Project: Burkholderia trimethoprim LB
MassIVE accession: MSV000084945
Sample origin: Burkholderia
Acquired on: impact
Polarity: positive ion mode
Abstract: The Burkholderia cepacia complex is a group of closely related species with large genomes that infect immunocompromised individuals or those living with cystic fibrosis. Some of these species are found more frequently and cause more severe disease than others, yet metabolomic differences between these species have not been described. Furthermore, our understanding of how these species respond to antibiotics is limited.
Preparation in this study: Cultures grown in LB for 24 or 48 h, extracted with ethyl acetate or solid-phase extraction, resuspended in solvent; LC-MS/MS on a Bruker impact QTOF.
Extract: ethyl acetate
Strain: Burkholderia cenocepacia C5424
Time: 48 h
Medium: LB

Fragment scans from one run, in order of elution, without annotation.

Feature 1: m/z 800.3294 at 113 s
strong (>30%): 280.0968 540.2123
medium (5-30%): 540.7145 410.1548 281.1007 541.2151 345.0750 410.6561

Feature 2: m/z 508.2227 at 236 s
strong (>30%): 267.1103 264.1020
medium (5-30%): 264.6034

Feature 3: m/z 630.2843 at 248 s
strong (>30%): 264.1020
medium (5-30%): 386.1609 386.6623 265.1038
weak (<5%): 387.1644

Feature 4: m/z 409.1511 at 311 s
strong (>30%): 409.1507 379.1043
medium (5-30%): 393.1196 348.1216 363.1098 351.1090 241.0722 375.1093 380.1076 347.1142 365.1238 394.1236
weak (<5%): 364.1132 242.0780 376.1138 349.1251 228.0645 178.0615 161.0338 204.0652 319.1187 181.0860

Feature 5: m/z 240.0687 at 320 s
strong (>30%): 240.0687
medium (5-30%): 182.0267 109.0283

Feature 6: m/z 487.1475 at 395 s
strong (>30%): 487.1465 457.0992
medium (5-30%): 472.1225 393.1370 471.1154 458.1028 429.1061 411.0934
weak (<5%): 453.1042 394.1412

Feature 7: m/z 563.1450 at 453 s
strong (>30%): 181.0853 363.0399 563.1446
medium (5-30%): 232.0966 300.0295 364.0424 182.0886 531.1187 365.0365
weak (<5%): 332.9933

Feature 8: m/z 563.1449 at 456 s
strong (>30%): 181.0853 363.0395 563.1439
medium (5-30%): 364.0420 300.0286 232.0962 531.1190 365.0367 182.0888
weak (<5%): 332.9927 348.0164

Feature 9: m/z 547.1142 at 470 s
strong (>30%): 467.1386 547.1136 434.1593
medium (5-30%): 468.1435 500.1181 485.0948 435.1642 469.1382
weak (<5%): 439.1431

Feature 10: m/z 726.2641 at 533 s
strong (>30%): 229.1542 323.0514
medium (5-30%): 230.1577 70.0650 726.2604 324.0555

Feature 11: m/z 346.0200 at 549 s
strong (>30%): 346.0200 330.9967
medium (5-30%): 332.0006 333.0019 315.9729

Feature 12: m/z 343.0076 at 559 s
strong (>30%): 330.9968
medium (5-30%): 343.0066 315.9726
weak (<5%): 299.0257
